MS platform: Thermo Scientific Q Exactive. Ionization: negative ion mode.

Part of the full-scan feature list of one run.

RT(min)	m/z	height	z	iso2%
2.33	246.008	3.7e5	1	-
2.34	295.609	6.4e4	2	-
2.36	327.233	3.0e5	1	-
2.37	339.327	7.1e4	1	-
2.39	150.056	5.1e4	-	-
2.40	329.248	9.2e4	1	-
2.40	297.280	6.0e4	-	-
2.40	177.997	5.8e4	-	-
2.40	357.938	4.8e4	-	-
2.40	221.986	4.3e4	-	-
2.41	182.046	4.6e5	1	-
2.41	146.966	2.9e5	-	-
2.41	101.024	2.8e5	1	-
2.41	343.285	2.1e5	1	8
2.41	379.252	1.9e5	-	-
2.41	567.535	9.3e4	1	-
2.41	305.248	5.7e4	1	-
2.42	138.056	1.0e5	-	-
2.43	255.361	3.7e5	-	-
2.43	339.927	9.9e4	-	-
2.43	278.000	6.9e4	-	-
2.43	209.129	4.9e4	-	-
2.44	269.248	4.0e5	1	-
2.44	167.037	9.3e4	-	-
2.44	124.984	7.8e4	-	-
2.44	156.005	4.6e4	-	-
2.44	275.045	4.1e4	-	-
2.44	126.953	3.9e4	-	-
2.45	539.504	2.0e5	1	-
2.45	256.366	1.4e5	-	-
2.45	287.611	7.6e4	-	-
2.45	168.066	5.0e4	-	-
2.45	417.904	4.7e4	-	-
2.45	107.050	4.5e4	-	-
2.46	163.040	2.8e5	1	-
2.46	351.221	2.7e5	1	-
2.46	511.472	2.3e5	1	-
2.46	277.217	6.7e4	-	-
2.46	105.046	5.7e4	-	-
2.46	301.238	5.0e4	-	-
2.46	309.171	4.6e4	-	-
2.46	108.045	4.5e4	-	-
2.47	393.241	5.9e4	-	-
2.47	258.240	5.1e4	-	-
2.47	254.030	5.0e4	-	-
2.47	110.025	4.8e4	-	-
2.47	236.078	4.3e4	-	-
2.47	136.891	4.3e4	-	-
2.48	154.014	3.1e5	1	-
2.48	167.037	1.9e5	-	-
2.48	253.217	1.5e5	1	-
2.48	200.119	5.1e4	-	-
2.48	171.012	5.1e4	-	-
2.49	241.217	3.9e5	1	-
2.49	91.022	3.2e5	-	-
2.49	251.013	1.4e5	1	-
2.49	180.030	6.1e4	-	-
2.49	277.181	4.9e4	-	-
2.49	183.037	4.8e4	-	-
2.49	119.947	4.5e4	-	-
2.50	149.024	1.4e5	-	-
2.50	894.204	7.8e4	-	-
2.50	302.220	5.8e4	-	-
2.50	156.066	5.5e4	-	-
2.50	968.223	5.2e4	1	71
2.51	299.201	4.3e5	1	-
2.51	255.362	3.2e5	-	-
2.51	773.587	1.6e5	1	21
2.51	329.152	4.4e4	-	-
2.52	114.936	3.0e5	-	-
2.52	255.102	2.8e5	-	-
2.52	236.105	2.3e5	1	-
2.52	356.171	2.2e5	1	-
2.52	501.431	9.7e4	1	-
2.52	820.186	8.1e4	1	39
2.52	915.598	7.5e4	1	-
2.52	255.365	7.5e4	-	-
2.52	157.024	6.9e4	-	-
2.52	313.238	5.1e4	-	-
2.52	529.073	4.0e4	-	-
2.53	301.217	2.6e5	-	-
2.53	221.155	1.6e5	-	-
2.54	297.243	3.9e5	1	-
2.54	213.186	1.4e5	-	-
2.54	431.139	1.2e5	1	-
2.54	305.024	9.6e4	-	-
2.54	533.420	6.1e4	1	-
2.54	895.205	5.5e4	-	-
2.55	473.399	4.6e5	1	6
2.55	599.489	4.4e5	1	10
2.55	155.027	1.9e5	1	-
2.55	221.082	1.8e5	1	-
2.55	621.473	1.3e5	1	-
2.55	698.286	8.5e4	1	-
2.55	571.457	8.5e4	1	-
2.55	253.123	8.3e4	-	-
2.55	746.168	7.8e4	1	-
2.55	669.531	7.8e4	1	-
2.55	711.289	7.6e4	1	-
2.55	671.547	6.3e4	1	-
2.55	605.478	5.3e4	1	-
2.55	190.948	4.9e4	-	-
2.55	532.472	4.8e4	-	-
2.55	391.288	4.6e4	-	-
2.55	163.061	4.4e4	-	-
2.55	681.296	4.2e4	-	-
2.55	669.175	3.9e4	-	-
2.56	697.291	2.7e5	1	17
2.56	585.328	1.4e5	1	-
2.56	701.557	1.4e5	1	-
2.56	188.951	7.7e4	-	-
2.56	655.552	7.6e4	1	-
2.56	672.149	7.2e4	1	-
2.56	711.448	4.8e4	-	-
2.56	822.165	4.7e4	1	46
2.56	156.998	4.6e4	-	-
2.56	519.347	4.2e4	-	-
2.56	253.075	3.9e4	-	-
2.57	445.084	2.3e5	1	-
2.57	459.326	1.2e5	1	-
2.57	748.147	6.3e4	1	46
2.57	244.137	5.2e4	-	-
2.57	120.045	4.9e4	-	-
2.57	239.179	4.5e4	-	-
2.57	295.228	4.0e4	-	-
2.58	135.045	1.9e5	-	-
2.58	238.941	1.0e5	-	-
2.58	729.588	7.4e4	-	-
2.58	598.130	6.5e4	1	-
2.58	444.250	6.4e4	-	-
2.58	145.040	4.6e4	-	-
2.58	675.129	4.6e4	1	-
2.59	443.247	4.1e5	1	9
2.59	431.087	3.2e5	1	14
2.59	269.212	3.0e5	1	-
2.59	537.148	9.9e4	-	-
2.59	595.541	9.8e4	1	-
2.59	390.240	7.0e4	-	-
2.59	655.421	5.8e4	1	-
2.59	207.164	5.4e4	-	-
2.60	250.145	1.4e5	-	-
2.60	108.021	4.4e4	-	-
2.61	185.154	2.2e5	1	-
2.61	188.035	2.0e5	-	-
2.61	505.176	1.1e5	-	-
2.61	299.259	9.5e4	-	-
2.61	311.202	8.0e4	-	-
2.61	674.128	6.0e4	-	-
2.62	291.196	2.2e5	-	-
2.62	74.990	1.1e5	-	-
2.62	142.051	5.5e4	-	-
2.62	168.030	4.3e4	-	-
2.63	150.009	1.8e5	-	-
2.63	357.068	1.6e5	-	-
2.63	151.006	1.3e5	-	-
2.63	122.025	1.3e5	-	-
2.63	219.175	1.3e5	-	-
2.63	134.894	1.1e5	-	-
2.63	96.977	8.9e4	-	-
2.63	600.109	8.9e4	-	-
2.63	164.974	8.7e4	-	-
2.63	365.117	8.1e4	-	-
2.63	99.009	7.2e4	-	-
2.63	524.111	5.8e4	-	-
2.64	283.080	2.4e5	1	-
2.64	247.170	7.4e4	-	-
2.64	220.147	6.9e4	-	-
2.64	163.896	5.6e4	-	-
2.64	167.044	4.5e4	-	-
2.64	676.108	4.2e4	-	-
2.65	143.912	4.7e4	-	-
2.65	180.038	4.1e4	-	-
2.66	142.917	2.9e5	-	-
2.66	242.176	2.4e5	1	-
2.66	140.919	2.3e5	-	-
2.66	254.882	1.8e5	-	-
2.66	537.201	1.4e5	1	-
2.66	92.021	1.2e5	-	-
2.66	450.093	9.3e4	-	-
2.66	526.090	6.6e4	-	-
2.66	106.041	6.1e4	-	-
2.66	147.012	5.8e4	-	-
2.66	349.055	5.5e4	-	-
2.66	249.051	4.8e4	-	-
2.66	327.094	4.2e4	-	-
2.66	94.951	4.0e4	-	-
2.67	473.384	4.0e5	1	-
2.67	225.062	3.8e5	-	-
2.67	501.416	2.1e5	1	-
2.67	95.025	2.1e5	-	-
2.67	252.884	1.8e5	-	-
2.67	336.327	1.2e5	-	-
2.67	369.051	1.0e5	-	-
2.67	339.326	8.8e4	-	-
2.67	507.030	6.4e4	-	-
2.67	118.005	5.8e4	-	-
2.67	394.332	5.6e4	-	-
2.67	423.074	5.2e4	-	-
2.67	374.062	5.0e4	-	-
2.67	242.038	4.3e4	-	-
